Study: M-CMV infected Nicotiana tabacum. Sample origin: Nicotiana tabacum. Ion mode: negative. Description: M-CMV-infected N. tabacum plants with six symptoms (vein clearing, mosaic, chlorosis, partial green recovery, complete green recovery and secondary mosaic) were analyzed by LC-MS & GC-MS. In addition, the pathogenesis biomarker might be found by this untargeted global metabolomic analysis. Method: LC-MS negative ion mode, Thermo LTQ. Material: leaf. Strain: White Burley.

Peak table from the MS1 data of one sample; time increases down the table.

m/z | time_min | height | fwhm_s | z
959.4 | 5.80 | 2.6e3 | 4 | -
610.9 | 5.80 | 2.6e3 | 7 | -
657.7 | 5.80 | 2.2e3 | 7 | -
893.1 | 5.80 | 1.5e3 | 4 | -
221.2 | 5.80 | 1.1e3 | 9 | -
612.4 | 5.80 | 9.4e2 | 4 | -
263.2 | 5.80 | 8.7e2 | 4 | -
614.5 | 5.80 | 8.4e2 | 4 | -
374.5 | 5.81 | 4.6e3 | 12 | -
424.5 | 5.81 | 3.5e3 | 2 | -
190.4 | 5.81 | 3.4e3 | 6 | -
944.7 | 5.81 | 2.4e3 | 3 | -
839.7 | 5.81 | 2.1e3 | 2 | -
371.2 | 5.81 | 1.9e3 | 3 | -
844.0 | 5.82 | 4.6e3 | 2 | -
381.2 | 5.82 | 4.6e3 | 2 | -
692.5 | 5.82 | 3.0e3 | 3 | -
111.2 | 5.82 | 2.7e3 | 2 | -
386.3 | 5.82 | 2.2e3 | 2 | -
267.3 | 5.82 | 2.1e3 | 9 | -
924.6 | 5.82 | 1.9e3 | 4 | -
462.5 | 5.82 | 1.6e3 | 5 | -
801.6 | 5.82 | 6.1e3 | 3 | 1
800.6 | 5.82 | 5.9e3 | 3 | -
709.5 | 5.82 | 5.8e3 | 44 | -
630.2 | 5.82 | 5.6e3 | 3 | 1
904.8 | 5.82 | 4.8e3 | 2 | -
367.3 | 5.82 | 4.3e3 | 3 | -
732.7 | 5.82 | 4.1e3 | 5 | -
343.4 | 5.82 | 4.0e3 | 4 | -
902.6 | 5.82 | 3.5e3 | 3 | 1
870.7 | 5.82 | 3.4e3 | 5 | -
495.4 | 5.82 | 3.2e3 | 3 | -
685.6 | 5.82 | 2.9e3 | 3 | -
778.1 | 5.82 | 2.8e3 | 3 | -
368.6 | 5.82 | 2.0e3 | 7 | -
528.6 | 5.82 | 1.8e3 | 4 | -
298.4 | 5.82 | 1.7e3 | 5 | -
307.4 | 5.82 | 1.6e3 | 5 | -
972.1 | 5.82 | 1.4e3 | 4 | -
906.9 | 5.82 | 1.4e3 | 4 | -
534.4 | 5.82 | 1.2e3 | 3 | -
595.5 | 5.83 | 5.2e3 | 22 | -
629.4 | 5.83 | 4.8e3 | 3 | -
878.8 | 5.83 | 2.5e3 | 2 | -
955.0 | 5.83 | 2.4e3 | 7 | -
312.5 | 5.83 | 2.0e3 | 5 | -
743.2 | 5.83 | 1.3e3 | 4 | -
639.3 | 5.84 | 6.0e3 | 5 | 1
395.6 | 5.84 | 5.0e3 | 5 | -
694.8 | 5.84 | 3.5e3 | 5 | -
936.8 | 5.84 | 3.5e3 | 2 | -
419.8 | 5.84 | 3.5e3 | 3 | -
397.7 | 5.84 | 3.4e3 | 4 | -
670.5 | 5.84 | 2.9e3 | 7 | -
846.9 | 5.84 | 2.9e3 | 3 | -
771.7 | 5.84 | 2.1e3 | 3 | -
722.8 | 5.84 | 1.9e3 | 4 | -
211.1 | 5.84 | 1.7e3 | 5 | -
134.1 | 5.85 | 5.9e3 | 8 | -
375.3 | 5.85 | 5.7e3 | 5 | -
680.8 | 5.85 | 5.3e3 | 12 | -
692.1 | 5.85 | 3.9e3 | 4 | -
271.2 | 5.85 | 2.7e3 | 4 | -
421.5 | 5.85 | 2.5e3 | 5 | -
88.0 | 5.85 | 2.5e3 | 4 | -
643.4 | 5.85 | 2.1e3 | 2 | -
823.8 | 5.85 | 2.1e3 | 3 | -
553.5 | 5.85 | 2.0e3 | 11 | -
911.9 | 5.85 | 1.9e3 | 3 | -
538.6 | 5.85 | 1.6e3 | 8 | -
932.3 | 5.85 | 1.6e3 | 5 | -
207.2 | 5.85 | 1.3e3 | 7 | -
804.8 | 5.85 | 1.1e3 | 4 | -
222.3 | 5.85 | 9.5e2 | 5 | -
681.3 | 5.85 | 5.8e3 | 2 | -
720.7 | 5.85 | 5.6e3 | 7 | -
655.9 | 5.85 | 4.8e3 | 6 | -
389.0 | 5.85 | 4.6e3 | 7 | -
674.8 | 5.85 | 4.5e3 | 3 | -
675.8 | 5.85 | 3.9e3 | 7 | -
474.7 | 5.85 | 3.9e3 | 6 | -
656.8 | 5.85 | 3.6e3 | 7 | -
763.7 | 5.85 | 3.5e3 | 8 | -
411.6 | 5.85 | 3.4e3 | 3 | -
432.3 | 5.85 | 3.4e3 | 2 | -
563.7 | 5.85 | 3.1e3 | 10 | -
671.7 | 5.85 | 3.0e3 | 9 | -
409.5 | 5.85 | 3.0e3 | 2 | -
376.4 | 5.85 | 2.8e3 | 4 | -
778.8 | 5.85 | 2.8e3 | 3 | -
917.1 | 5.85 | 2.8e3 | 2 | -
599.5 | 5.85 | 2.6e3 | 2 | -
371.7 | 5.85 | 2.5e3 | 8 | -
189.1 | 5.85 | 2.1e3 | 21 | -
700.6 | 5.85 | 1.8e3 | 8 | -
805.5 | 5.85 | 1.8e3 | 7 | -
361.3 | 5.85 | 1.7e3 | 4 | -
489.4 | 5.85 | 1.6e3 | 10 | -
613.4 | 5.85 | 1.6e3 | 4 | -
335.5 | 5.85 | 1.5e3 | 10 | -
250.5 | 5.85 | 1.5e3 | 8 | -
321.6 | 5.85 | 1.3e3 | 3 | -
120.0 | 5.85 | 1.1e3 | 2 | -
467.7 | 5.85 | 1.0e3 | 6 | -
622.8 | 5.86 | 5.4e3 | 11 | -
432.8 | 5.86 | 5.1e3 | 2 | -
393.1 | 5.86 | 5.0e3 | 7 | -
690.9 | 5.86 | 4.0e3 | 4 | -
464.4 | 5.86 | 3.7e3 | 8 | -
715.6 | 5.86 | 3.4e3 | 4 | -
431.5 | 5.86 | 3.2e3 | 6 | -
672.9 | 5.86 | 3.1e3 | 4 | -
918.0 | 5.86 | 3.0e3 | 3 | -
716.3 | 5.86 | 2.9e3 | 2 | -
545.6 | 5.86 | 2.8e3 | 17 | -
607.7 | 5.86 | 2.6e3 | 7 | -
749.7 | 5.86 | 2.4e3 | 4 | 1
706.7 | 5.86 | 2.4e3 | 3 | -
959.7 | 5.86 | 2.1e3 | 4 | -
349.4 | 5.86 | 2.1e3 | 8 | -
496.5 | 5.86 | 1.7e3 | 8 | -
291.4 | 5.86 | 1.7e3 | 6 | -
891.9 | 5.86 | 1.6e3 | 5 | -
370.6 | 5.86 | 1.4e3 | 6 | -
605.6 | 5.86 | 1.3e3 | 2 | -
493.6 | 5.86 | 1.3e3 | 6 | -
959.1 | 5.86 | 1.2e3 | 5 | -
731.7 | 5.87 | 5.5e3 | 8 | -
428.9 | 5.87 | 5.4e3 | 4 | -
523.5 | 5.87 | 3.2e3 | 2 | -
495.5 | 5.87 | 3.0e3 | 3 | -
653.8 | 5.87 | 3.0e3 | 8 | -
702.7 | 5.87 | 2.9e3 | 4 | -
521.6 | 5.87 | 2.7e3 | 6 | -
156.3 | 5.87 | 2.4e3 | 1 | -
434.5 | 5.87 | 2.4e3 | 11 | -
803.8 | 5.87 | 1.8e3 | 6 | -
251.2 | 5.87 | 1.6e3 | 10 | -
828.9 | 5.87 | 1.2e3 | 4 | -
699.9 | 5.87 | 1.2e3 | 3 | -
548.5 | 5.87 | 8.9e2 | 3 | -
751.6 | 5.87 | 4.3e3 | 5 | 1
407.8 | 5.87 | 4.2e3 | 5 | -
327.4 | 5.87 | 3.2e3 | 18 | -
704.6 | 5.87 | 2.5e3 | 6 | -
954.5 | 5.87 | 2.3e3 | 6 | -
305.3 | 5.87 | 2.2e3 | 9 | -
608.8 | 5.87 | 2.1e3 | 5 | -
781.0 | 5.87 | 1.9e3 | 7 | -
683.0 | 5.88 | 4.7e3 | 2 | -
696.1 | 5.88 | 3.9e3 | 5 | 1
777.6 | 5.88 | 3.3e3 | 6 | -
743.7 | 5.88 | 2.2e3 | 7 | -
625.1 | 5.88 | 2.2e3 | 12 | -
491.6 | 5.88 | 1.5e3 | 4 | -
969.3 | 5.88 | 1.3e3 | 9 | -
453.7 | 5.88 | 1.2e3 | 4 | -
670.7 | 5.89 | 3.8e3 | 3 | -
611.3 | 5.89 | 2.8e3 | 3 | -
679.0 | 5.89 | 2.5e3 | 2 | -
395.1 | 5.89 | 2.2e3 | 4 | -
779.8 | 5.89 | 1.5e3 | 4 | -
412.0 | 5.89 | 1.5e3 | 3 | -
741.8 | 5.89 | 1.3e3 | 4 | -
606.8 | 5.89 | 5.4e3 | 17 | -
596.5 | 5.89 | 3.2e3 | 6 | -
341.2 | 5.89 | 3.2e3 | 3 | -
478.5 | 5.89 | 2.5e3 | 6 | -
734.7 | 5.89 | 2.1e3 | 8 | -
676.7 | 5.89 | 2.0e3 | 4 | -
425.5 | 5.89 | 1.9e3 | 6 | -
338.6 | 5.89 | 1.6e3 | 8 | -
977.7 | 5.89 | 1.2e3 | 8 | -
439.4 | 5.89 | 1.1e3 | 5 | -
696.6 | 5.90 | 3.4e3 | 8 | -
685.1 | 5.90 | 3.4e3 | 9 | -
693.1 | 5.90 | 2.8e3 | 8 | -
270.5 | 5.90 | 1.8e3 | 16 | -
381.5 | 5.90 | 1.6e3 | 8 | -
617.5 | 5.90 | 1.5e3 | 3 | -
903.0 | 5.90 | 1.2e3 | 5 | -
736.7 | 5.90 | 7.4e2 | 4 | -
644.1 | 5.91 | 5.1e3 | 4 | -
593.7 | 5.91 | 3.2e3 | 4 | -
707.4 | 5.91 | 2.8e3 | 2 | -
695.2 | 5.91 | 2.6e3 | 5 | -
829.7 | 5.91 | 2.3e3 | 5 | -
371.3 | 5.91 | 2.2e3 | 3 | -
623.8 | 5.91 | 2.1e3 | 6 | -
827.7 | 5.91 | 1.5e3 | 3 | 1
624.9 | 5.91 | 1.4e3 | 3 | -
282.5 | 5.92 | 4.4e3 | 8 | -
681.5 | 5.92 | 3.9e3 | 10 | -
870.4 | 5.92 | 2.8e3 | 3 | -
727.7 | 5.92 | 2.0e3 | 6 | -
945.3 | 5.92 | 1.6e3 | 3 | -
191.1 | 5.92 | 1.6e3 | 5 | -
934.8 | 5.92 | 1.5e3 | 4 | -
796.6 | 5.92 | 1.2e3 | 12 | -
910.3 | 5.92 | 1.1e3 | 3 | -
217.1 | 5.92 | 9.2e2 | 6 | -
369.4 | 5.92 | 4.8e3 | 2 | -
198.2 | 5.92 | 1.6e3 | 15 | -
239.3 | 5.92 | 1.6e3 | 6 | -
869.1 | 5.92 | 1.5e3 | 7 | -
778.9 | 5.92 | 1.4e3 | 5 | -
556.3 | 5.93 | 5.1e3 | 3 | -
352.7 | 5.93 | 4.6e3 | 4 | -
507.6 | 5.93 | 3.8e3 | 9 | -
540.5 | 5.93 | 3.1e3 | 2 | -
353.5 | 5.93 | 3.1e3 | 4 | -
90.2 | 5.93 | 3.1e3 | 15 | -
508.5 | 5.93 | 2.3e3 | 10 | -
597.4 | 5.93 | 1.9e3 | 17 | -
237.1 | 5.93 | 1.3e3 | 9 | -
279.3 | 5.94 | 4.1e3 | 3 | -
830.9 | 5.94 | 3.2e3 | 6 | -
955.5 | 5.94 | 2.4e3 | 5 | -
705.9 | 5.94 | 2.2e3 | 2 | -
529.7 | 5.94 | 1.3e3 | 4 | -
677.8 | 5.94 | 1.3e3 | 4 | -
505.6 | 5.94 | 5.3e3 | 9 | -
421.3 | 5.94 | 2.3e3 | 4 | -
707.7 | 5.94 | 2.1e3 | 9 | -
528.6 | 5.94 | 1.8e3 | 3 | -
390.3 | 5.94 | 8.4e2 | 8 | -
494.4 | 5.95 | 4.8e3 | 4 | -
857.8 | 5.95 | 3.9e3 | 7 | -
855.7 | 5.95 | 1.7e3 | 2 | -
807.6 | 5.95 | 1.7e3 | 4 | -
429.4 | 5.95 | 1.3e3 | 7 | -
439.0 | 5.95 | 1.2e3 | 2 | -
836.6 | 5.96 | 2.7e3 | 2 | -
698.2 | 5.96 | 2.2e3 | 4 | -
706.8 | 5.96 | 2.1e3 | 5 | -
463.4 | 5.96 | 2.1e3 | 3 | -
903.5 | 5.96 | 2.1e3 | 3 | -
972.8 | 5.96 | 1.5e3 | 8 | -
899.5 | 5.96 | 1.3e3 | 6 | -
86.1 | 5.96 | 1.3e3 | 8 | -
154.1 | 5.96 | 1.3e3 | 9 | -
195.2 | 5.96 | 9.5e2 | 5 | -
231.0 | 5.96 | 9.4e2 | 4 | -
118.1 | 5.97 | 1.9e3 | 4 | -
329.9 | 5.97 | 2.1e3 | 4 | -
967.4 | 5.97 | 2.0e3 | 4 | -
704.6 | 5.97 | 1.9e3 | 3 | -
867.9 | 5.97 | 1.9e3 | 3 | -
292.6 | 5.97 | 1.7e3 | 8 | -
932.8 | 5.97 | 1.7e3 | 4 | -
794.8 | 5.97 | 1.0e3 | 4 | -
142.0 | 5.97 | 7.1e2 | 4 | -
513.5 | 5.98 | 5.2e3 | 2 | 1
746.8 | 5.98 | 4.7e3 | 5 | -
711.5 | 5.98 | 2.6e3 | 5 | -
160.2 | 5.98 | 2.5e3 | 12 | -
809.6 | 5.98 | 1.8e3 | 4 | -
238.9 | 5.98 | 1.4e3 | 2 | -
728.6 | 5.98 | 1.1e3 | 4 | -
493.5 | 5.98 | 1.0e3 | 4 | -
702.9 | 5.99 | 2.7e3 | 4 | -
215.2 | 5.99 | 2.0e3 | 12 | -
623.8 | 5.99 | 1.6e3 | 11 | -
98.0 | 5.99 | 1.4e3 | 15 | -
411.6 | 5.99 | 1.4e3 | 6 | -
613.2 | 5.99 | 1.3e3 | 4 | -
725.7 | 5.99 | 9.8e2 | 4 | -
312.6 | 5.99 | 9.7e2 | 5 | -
726.8 | 5.99 | 9.7e2 | 6 | -
745.2 | 6.00 | 2.9e3 | 9 | -
748.5 | 6.00 | 2.6e3 | 5 | -
577.5 | 6.00 | 1.9e3 | 3 | -
438.6 | 6.00 | 1.9e3 | 8 | 1
485.5 | 6.00 | 1.2e3 | 5 | -
598.7 | 6.00 | 1.2e3 | 4 | -
837.7 | 6.00 | 1.1e3 | 6 | -
329.0 | 6.00 | 5.3e3 | 5 | -
970.7 | 6.00 | 4.0e3 | 4 | -
144.2 | 6.00 | 3.3e3 | 16 | -
684.2 | 6.00 | 2.8e3 | 4 | -
695.6 | 6.00 | 2.5e3 | 6 | -
408.3 | 6.00 | 2.3e3 | 13 | -
425.5 | 6.00 | 2.0e3 | 11 | -
498.6 | 6.00 | 2.0e3 | 3 | -
910.3 | 6.00 | 1.9e3 | 4 | -
653.8 | 6.00 | 1.8e3 | 9 | -
509.3 | 6.00 | 1.6e3 | 3 | -
575.4 | 6.00 | 1.6e3 | 8 | -
869.6 | 6.00 | 1.5e3 | 12 | -
802.9 | 6.00 | 1.1e3 | 4 | -
80.9 | 6.00 | 1.1e3 | 11 | -
426.6 | 6.00 | 1.0e3 | 5 | -
683.0 | 6.01 | 3.7e3 | 12 | -
835.6 | 6.01 | 3.5e3 | 16 | -
889.3 | 6.01 | 3.3e3 | 7 | -
957.0 | 6.01 | 2.3e3 | 9 | -
193.1 | 6.01 | 1.3e3 | 17 | -
222.3 | 6.01 | 1.3e3 | 11 | -
232.2 | 6.01 | 9.1e2 | 8 | -
836.0 | 6.02 | 4.0e3 | 7 | -
501.5 | 6.02 | 3.7e3 | 6 | -
691.2 | 6.02 | 3.0e3 | 8 | -
929.3 | 6.02 | 2.5e3 | 7 | -
945.9 | 6.02 | 1.8e3 | 3 | -
770.1 | 6.02 | 1.8e3 | 5 | 1
225.1 | 6.02 | 1.8e3 | 8 | -
882.5 | 6.02 | 1.6e3 | 5 | -
489.4 | 6.02 | 1.5e3 | 4 | -
891.7 | 6.02 | 1.3e3 | 4 | -
237.3 | 6.02 | 1.1e3 | 3 | -
713.8 | 6.02 | 1.1e3 | 14 | -
683.9 | 6.03 | 3.1e3 | 5 | -
954.5 | 6.03 | 2.3e3 | 4 | -
749.4 | 6.03 | 1.7e3 | 6 | -
523.6 | 6.03 | 1.5e3 | 14 | -
361.5 | 6.03 | 1.4e3 | 15 | -
723.2 | 6.03 | 1.4e3 | 3 | -
684.9 | 6.03 | 3.2e3 | 2 | -
928.5 | 6.03 | 1.9e3 | 5 | -
877.9 | 6.03 | 1.9e3 | 4 | -
971.8 | 6.03 | 1.7e3 | 22 | -
943.1 | 6.03 | 1.3e3 | 5 | -
801.7 | 6.03 | 1.1e3 | 9 | -
368.4 | 6.03 | 7.9e2 | 4 | -
244.2 | 6.03 | 7.3e2 | 4 | -
697.5 | 6.04 | 2.7e3 | 9 | -
521.6 | 6.04 | 1.8e3 | 12 | -
504.8 | 6.04 | 1.2e3 | 4 | -
626.0 | 6.04 | 1.1e3 | 4 | -
714.7 | 6.04 | 1.1e3 | 4 | -
383.5 | 6.05 | 5.3e3 | 4 | -
464.7 | 6.05 | 3.1e3 | 8 | -
698.8 | 6.05 | 2.4e3 | 5 | -
944.7 | 6.05 | 2.0e3 | 7 | -
502.6 | 6.05 | 1.8e3 | 7 | -
930.4 | 6.05 | 1.7e3 | 17 | -
906.7 | 6.05 | 1.7e3 | 6 | -
235.2 | 6.05 | 1.5e3 | 16 | -
466.8 | 6.05 | 1.3e3 | 7 | -
391.0 | 6.05 | 1.2e3 | 8 | -
958.2 | 6.05 | 1.1e3 | 10 | -
604.8 | 6.05 | 1.1e3 | 4 | -
412.9 | 6.05 | 1.0e3 | 4 | -
687.5 | 6.06 | 4.4e3 | 11 | -
707.3 | 6.06 | 3.1e3 | 8 | -
655.8 | 6.06 | 3.0e3 | 14 | -
955.9 | 6.06 | 2.9e3 | 24 | -
182.1 | 6.06 | 2.2e3 | 17 | -
752.6 | 6.06 | 2.2e3 | 7 | -
850.3 | 6.06 | 2.1e3 | 9 | -
465.7 | 6.06 | 1.9e3 | 12 | -
462.6 | 6.06 | 1.6e3 | 9 | -
901.9 | 6.06 | 1.6e3 | 4 | -
610.5 | 6.06 | 1.5e3 | 4 | -
330.1 | 6.06 | 1.4e3 | 5 | -
421.7 | 6.06 | 1.1e3 | 5 | -
969.2 | 6.06 | 9.6e2 | 3 | -
507.5 | 6.06 | 3.8e3 | 6 | -
384.6 | 6.06 | 2.8e3 | 4 | -
753.6 | 6.06 | 2.1e3 | 6 | -
424.6 | 6.06 | 1.9e3 | 12 | -
705.0 | 6.06 | 1.6e3 | 4 | -
655.5 | 6.07 | 3.2e3 | 6 | -
111.2 | 6.07 | 3.1e3 | 6 | -
85.0 | 6.07 | 2.5e3 | 21 | -
174.1 | 6.07 | 2.4e3 | 22 | -
897.3 | 6.07 | 1.8e3 | 3 | -
249.3 | 6.07 | 1.8e3 | 3 | -
821.2 | 6.07 | 1.8e3 | 4 | -
303.3 | 6.07 | 1.7e3 | 4 | -
690.7 | 6.07 | 1.6e3 | 4 | -
808.1 | 6.07 | 1.5e3 | 4 | -
548.7 | 6.07 | 1.3e3 | 3 | -
642.5 | 6.07 | 1.2e3 | 3 | -
314.6 | 6.07 | 1.2e3 | 3 | -
547.0 | 6.07 | 1.2e3 | 4 | -
551.1 | 6.07 | 1.2e3 | 4 | -
866.8 | 6.07 | 1.1e3 | 2 | -
453.5 | 6.07 | 1.1e3 | 3 | -
245.2 | 6.07 | 8.2e2 | 3 | -
431.5 | 6.08 | 3.1e3 | 4 | -
437.6 | 6.08 | 3.1e3 | 21 | -
381.5 | 6.08 | 2.9e3 | 4 | -
563.7 | 6.08 | 2.3e3 | 9 | -
541.5 | 6.08 | 2.1e3 | 4 | -
694.9 | 6.08 | 2.0e3 | 9 | -
535.6 | 6.08 | 1.4e3 | 17 | -
787.7 | 6.08 | 1.3e3 | 10 | -
855.6 | 6.08 | 1.2e3 | 8 | -
687.2 | 6.09 | 3.3e3 | 7 | -
323.3 | 6.09 | 1.5e3 | 11 | -
945.7 | 6.09 | 1.5e3 | 4 | -
352.5 | 6.09 | 1.1e3 | 9 | -
628.9 | 6.09 | 8.2e2 | 8 | -
669.5 | 6.09 | 6.0e3 | 8 | 1
708.8 | 6.09 | 2.8e3 | 8 | -
751.3 | 6.09 | 2.1e3 | 2 | -
877.7 | 6.09 | 1.9e3 | 6 | -
892.3 | 6.09 | 1.9e3 | 5 | 1
